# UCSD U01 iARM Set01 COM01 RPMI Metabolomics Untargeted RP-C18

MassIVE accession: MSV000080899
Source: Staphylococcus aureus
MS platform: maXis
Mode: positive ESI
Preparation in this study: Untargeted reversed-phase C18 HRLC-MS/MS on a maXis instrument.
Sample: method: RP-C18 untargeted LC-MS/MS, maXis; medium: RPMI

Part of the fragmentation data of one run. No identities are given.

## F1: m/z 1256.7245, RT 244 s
1033.634[6]
1032.631[14]
927.520[7]
926.518[15]
829.454[14]
828.449[45]
827.449[100]
682.408[7]
654.379[15]
653.376[41]
638.365[9]
636.356[7]
635.364[9]
584.341[18]
583.337[58]
555.341[6]
540.289[6]
486.278[5]
472.301[6]
455.276[16]
453.258[11]
373.183[12]
355.171[9]
344.192[7]
342.190[9]
340.172[8]
246.125[9]
245.122[84]

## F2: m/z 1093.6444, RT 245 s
1033.632[5]
1032.632[10]
1025.588[4]
933.558[4]
928.524[6]
927.521[20]
926.518[46]
865.497[7]
638.364[7]
585.339[4]
584.340[10]
583.337[29]
555.343[4]
537.317[3]
472.304[4]
472.252[9]
455.277[7]
454.241[6]
345.195[17]
344.192[100]
342.191[6]
326.182[3]
308.207[3]
247.138[5]
245.124[3]
229.127[5]
227.111[18]
199.116[7]

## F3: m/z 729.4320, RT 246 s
639.367[12]
638.366[33]
620.352[18]
584.339[27]
583.337[71]
486.284[15]
472.303[16]
455.278[42]
427.280[15]
409.255[13]
345.194[18]
344.192[100]
342.192[29]
308.207[15]
245.133[23]
229.162[18]
229.127[23]
228.143[25]
227.111[49]
217.143[14]
200.147[96]
199.115[29]
197.138[13]
195.121[13]
155.126[13]
120.088[18]
86.105[14]
70.073[14]

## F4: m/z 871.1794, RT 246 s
834.489[6]
654.382[11]
653.378[27]
638.365[15]
636.356[7]
635.367[9]
584.340[18]
583.337[44]
555.343[7]
540.291[7]
537.316[7]
472.304[9]
455.276[18]
454.253[9]
453.257[25]
345.195[19]
344.192[100]
342.191[15]
340.171[19]
296.206[7]
247.138[7]
245.125[10]
230.123[6]
229.127[11]
227.111[30]
226.127[12]
199.116[14]
197.137[8]

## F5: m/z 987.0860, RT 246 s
926.518[5]
828.450[11]
827.448[24]
751.448[6]
638.365[4]
585.338[4]
584.339[15]
583.336[37]
555.340[4]
486.280[4]
472.302[5]
456.284[3]
455.275[12]
427.282[4]
373.184[5]
356.158[4]
355.171[7]
344.192[8]
342.193[11]
246.126[13]
245.122[100]
244.137[5]
230.122[7]
229.163[8]
227.111[4]
215.147[3]
183.158[4]
70.074[4]

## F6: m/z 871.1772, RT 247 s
834.490[6]
654.379[11]
653.377[30]
638.365[16]
636.355[7]
635.365[9]
584.340[17]
583.337[52]
555.343[7]
540.289[7]
537.314[8]
472.304[8]
455.277[20]
454.251[7]
453.257[22]
427.282[6]
425.263[7]
345.195[17]
344.192[100]
342.191[14]
340.171[20]
296.206[8]
247.137[8]
229.127[11]
227.111[30]
226.127[11]
199.116[15]
197.137[8]

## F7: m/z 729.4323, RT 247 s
639.368[14]
638.364[32]
584.341[27]
583.336[74]
537.317[15]
486.280[17]
472.304[19]
455.277[37]
427.282[19]
409.255[14]
345.193[17]
344.191[100]
342.191[39]
296.207[13]
245.133[27]
229.164[31]
229.126[22]
228.143[28]
227.111[56]
217.142[16]
200.147[91]
199.116[32]
197.137[14]
195.121[15]
183.120[14]
155.127[19]
120.088[14]
70.074[20]

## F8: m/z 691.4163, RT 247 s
638.365[32]
584.338[36]
583.337[100]
555.343[27]
472.304[29]
455.275[68]
427.280[36]
358.219[22]
345.194[23]
344.191[98]
342.192[64]
308.207[23]
245.134[57]
244.138[19]
229.163[76]
229.126[35]
227.112[84]
217.143[53]
211.152[40]
199.116[54]
195.119[24]
183.157[30]
169.142[30]
126.063[21]
120.088[51]
86.104[19]
72.088[21]
70.073[43]

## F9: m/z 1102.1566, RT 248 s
1033.633[3]
1032.631[8]
1025.589[4]
991.070[5]
990.563[4]
928.524[7]
927.521[21]
926.517[44]
866.493[3]
865.497[7]
638.366[7]
585.341[3]
584.339[9]
583.337[26]
472.304[3]
472.253[9]
455.276[7]
454.241[4]
345.195[16]
344.191[100]
342.191[5]
326.181[4]
247.137[5]
245.122[5]
229.127[5]
228.142[3]
227.111[17]
199.116[5]

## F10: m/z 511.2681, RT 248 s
380.172[1]
284.121[3]
283.117[18]
257.123[1]
256.125[16]
255.122[90]
245.130[1]
230.169[1]
229.163[10]
228.129[19]
227.126[100]
183.160[1]
158.069[1]
131.076[1]
130.072[14]
129.109[1]
110.078[1]
70.073[3]

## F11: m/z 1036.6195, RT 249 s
928.524[5]
927.522[14]
926.518[28]
752.448[3]
751.452[7]
682.405[3]
638.367[3]
585.339[4]
584.340[10]
583.337[31]
555.342[3]
472.304[4]
472.252[9]
455.275[8]
454.242[6]
345.194[17]
344.192[100]
342.192[7]
326.180[3]
314.195[3]
247.138[6]
245.123[4]
230.123[3]
229.164[4]
229.127[6]
227.111[20]
211.153[3]
199.116[6]

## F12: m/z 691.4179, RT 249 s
638.361[23]
584.341[36]
583.336[100]
486.282[18]
472.301[20]
455.278[45]
427.283[21]
409.258[20]
358.225[30]
344.191[90]
342.191[52]
308.207[27]
296.208[18]
245.131[54]
244.137[29]
230.119[18]
229.163[69]
229.126[33]
227.112[55]
217.142[36]
211.153[52]
199.116[60]
183.158[32]
169.143[20]
126.063[20]
120.089[34]
86.104[28]
70.074[53]

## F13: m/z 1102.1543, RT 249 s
1033.633[4]
1032.632[9]
1025.586[4]
991.069[4]
990.570[5]
928.523[6]
927.520[20]
926.517[43]
865.496[4]
827.450[5]
638.365[7]
584.340[11]
583.336[29]
555.342[3]
472.302[5]
472.250[9]
455.276[8]
454.240[5]
345.194[16]
344.191[100]
342.191[7]
308.207[4]
247.137[4]
245.122[9]
229.163[3]
229.126[6]
227.111[17]
199.115[4]

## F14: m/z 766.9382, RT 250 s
607.358[19]
584.339[25]
583.337[74]
555.343[12]
509.291[25]
508.289[74]
480.293[20]
472.302[10]
455.277[25]
427.280[10]
410.222[25]
409.219[100]
382.226[11]
381.224[53]
345.195[18]
344.191[84]
342.191[21]
310.149[34]
296.206[11]
292.138[15]
268.211[10]
245.137[10]
229.127[14]
227.112[33]
199.116[17]
197.136[12]
169.142[39]
70.074[10]

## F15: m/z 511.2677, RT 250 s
455.280[3]
380.177[3]
358.228[3]
342.191[3]
285.128[2]
284.114[4]
283.116[16]
268.111[3]
256.123[16]
255.122[88]
245.132[6]
241.087[2]
229.162[19]
228.132[12]
227.126[100]
211.151[4]
199.118[2]
195.122[2]
183.157[4]
158.065[2]
131.072[2]
130.072[16]
129.111[2]
120.088[6]
116.078[3]
110.080[4]
86.105[3]
70.073[5]

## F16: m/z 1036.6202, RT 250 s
928.524[4]
927.521[16]
926.518[31]
752.454[3]
751.452[7]
682.409[3]
638.363[4]
585.340[3]
584.339[11]
583.338[29]
555.343[3]
472.304[4]
472.252[9]
456.281[3]
455.277[9]
454.242[6]
345.194[18]
344.191[100]
342.192[8]
326.179[3]
247.138[3]
245.124[6]
230.123[3]
229.163[7]
229.127[7]
227.111[16]
199.116[6]
70.074[3]

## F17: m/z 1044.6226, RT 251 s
1032.625[6]
928.527[5]
927.521[16]
926.515[33]
828.447[7]
827.444[19]
751.449[6]
638.360[7]
585.344[5]
584.340[15]
583.339[40]
555.337[5]
472.307[6]
472.251[9]
455.275[12]
355.171[5]
345.195[19]
344.191[100]
342.191[10]
247.137[5]
246.126[6]
245.122[50]
244.139[4]
230.123[5]
229.163[8]
229.126[6]
227.111[18]
199.117[5]

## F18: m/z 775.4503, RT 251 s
608.362[14]
607.359[30]
584.341[33]
583.337[77]
540.186[13]
509.293[31]
508.288[76]
480.292[22]
455.277[27]
410.222[29]
409.219[94]
382.227[16]
381.224[57]
345.193[16]
344.192[100]
342.191[15]
324.106[25]
310.148[39]
296.206[15]
296.112[18]
292.138[16]
245.128[19]
229.163[28]
227.111[34]
199.115[20]
197.137[18]
169.142[38]
70.073[16]

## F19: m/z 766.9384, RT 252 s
607.357[23]
584.338[29]
583.335[87]
555.341[19]
509.291[32]
508.288[86]
486.282[14]
480.292[23]
472.304[15]
455.278[33]
410.223[30]
409.218[100]
381.223[60]
345.193[18]
344.191[100]
342.190[29]
310.149[43]
296.205[18]
292.139[16]
245.127[27]
229.162[16]
229.127[16]
227.111[37]
217.142[13]
199.116[22]
197.137[21]
169.142[50]
70.073[13]

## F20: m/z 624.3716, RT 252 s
622.042[100]
558.029[4]
541.020[2]
540.019[10]
478.001[4]
476.003[2]
455.997[2]
415.982[1]
413.988[1]
393.980[2]
283.138[1]
229.163[4]

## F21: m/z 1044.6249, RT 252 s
1032.626[7]
933.564[5]
928.522[6]
927.518[16]
926.516[31]
828.448[8]
827.447[20]
751.449[7]
682.407[6]
638.361[6]
584.338[16]
583.336[44]
472.304[8]
472.252[8]
455.276[16]
373.182[6]
360.203[5]
345.196[20]
344.191[100]
342.191[6]
247.136[6]
245.122[58]
244.139[5]
230.123[7]
229.162[14]
229.128[6]
227.111[17]
199.115[7]

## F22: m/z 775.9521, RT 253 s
710.436[18]
584.337[29]
583.334[96]
540.183[19]
508.290[36]
480.292[19]
455.273[28]
409.221[60]
381.222[33]
344.191[100]
342.191[18]
324.106[56]
310.146[36]
296.204[22]
296.112[49]
245.123[87]
244.140[25]
230.166[27]
230.121[19]
229.164[85]
229.132[17]
227.109[42]
217.142[21]
211.151[18]
183.158[26]
169.142[26]
86.105[28]
70.074[34]

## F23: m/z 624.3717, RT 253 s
622.042[100]
558.029[4]
541.017[1]
540.018[10]
478.000[4]
476.004[2]
455.997[2]
415.983[2]
413.986[1]
393.980[2]
229.163[3]

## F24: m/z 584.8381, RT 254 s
399.218[9]
360.203[10]
357.196[9]
356.182[19]
344.192[11]
331.211[13]
326.215[22]
304.219[9]
303.217[15]
263.147[13]
260.130[16]
259.128[56]
245.125[18]
244.139[9]
231.133[100]
230.122[26]
229.162[44]
227.108[12]
215.147[9]
211.152[61]
183.158[64]
164.053[12]
129.109[12]
120.088[8]
116.078[23]
110.083[8]
86.102[10]
70.073[22]

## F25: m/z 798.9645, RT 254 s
584.346[12]
583.337[33]
455.274[21]
409.292[11]
383.240[11]
360.201[13]
345.194[11]
344.191[61]
326.218[12]
326.183[14]
310.220[20]
263.148[13]
245.123[38]
244.137[30]
230.164[16]
230.122[28]
229.163[100]
229.126[18]
227.110[44]
226.128[12]
215.149[13]
211.152[41]
199.113[17]
197.137[15]
183.157[30]
136.087[14]
86.104[20]
70.072[29]

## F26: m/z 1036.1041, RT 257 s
1033.629[12]
1032.625[18]
927.524[9]
926.515[16]
848.468[10]
828.451[17]
827.445[37]
638.366[20]
584.339[20]
583.334[53]
537.314[7]
486.280[7]
472.307[8]
455.276[12]
409.253[10]
373.181[7]
355.172[10]
345.194[11]
344.191[45]
342.189[8]
308.207[7]
296.208[6]
246.124[12]
245.122[100]
244.139[8]
230.122[7]
229.163[14]
227.110[10]

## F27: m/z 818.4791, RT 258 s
711.441[14]
710.434[31]
584.344[8]
583.334[34]
455.273[19]
437.214[10]
345.194[23]
344.192[100]
342.197[13]
326.216[9]
326.181[9]
310.222[18]
247.141[11]
245.121[21]
244.138[15]
230.121[14]
229.161[44]
229.126[15]
227.111[41]
226.127[8]
217.142[9]
215.149[10]
211.150[15]
199.115[16]
183.156[18]
169.142[9]
120.087[13]
70.073[18]

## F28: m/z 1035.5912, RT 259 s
1033.623[8]
1032.629[17]
927.526[9]
926.529[12]
829.456[11]
828.449[16]
827.448[43]
639.364[7]
638.362[20]
585.341[7]
584.340[19]
583.337[52]
555.342[7]
455.278[15]
440.259[7]
409.255[11]
355.173[8]
345.194[14]
344.192[41]
342.190[12]
326.219[8]
246.124[14]
245.121[100]
244.139[8]
230.121[12]
229.162[18]
227.109[9]
215.145[8]

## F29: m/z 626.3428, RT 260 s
624.045[25]
623.045[100]
622.040[7]
559.037[4]
542.024[3]
541.020[11]
540.015[4]
479.001[5]
477.999[2]
477.007[2]
456.990[2]
398.191[3]
393.981[3]
326.216[3]
302.143[2]
301.138[10]
289.951[2]
283.137[2]
282.153[3]
274.146[3]
273.143[22]
230.166[3]
229.163[16]
211.152[9]
206.063[4]
183.157[12]
116.078[4]
70.073[5]

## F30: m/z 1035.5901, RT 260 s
1033.633[8]
1032.629[15]
927.522[9]
926.517[15]
848.469[8]
828.451[17]
827.448[34]
682.411[9]
639.366[7]
638.372[13]
584.340[30]
583.337[58]
537.313[9]
472.304[8]
455.274[12]
409.259[7]
360.202[7]
344.191[51]
342.192[10]
326.214[8]
246.124[14]
245.121[100]
244.138[11]
230.120[13]
229.162[21]
229.126[8]
227.113[11]
70.072[8]
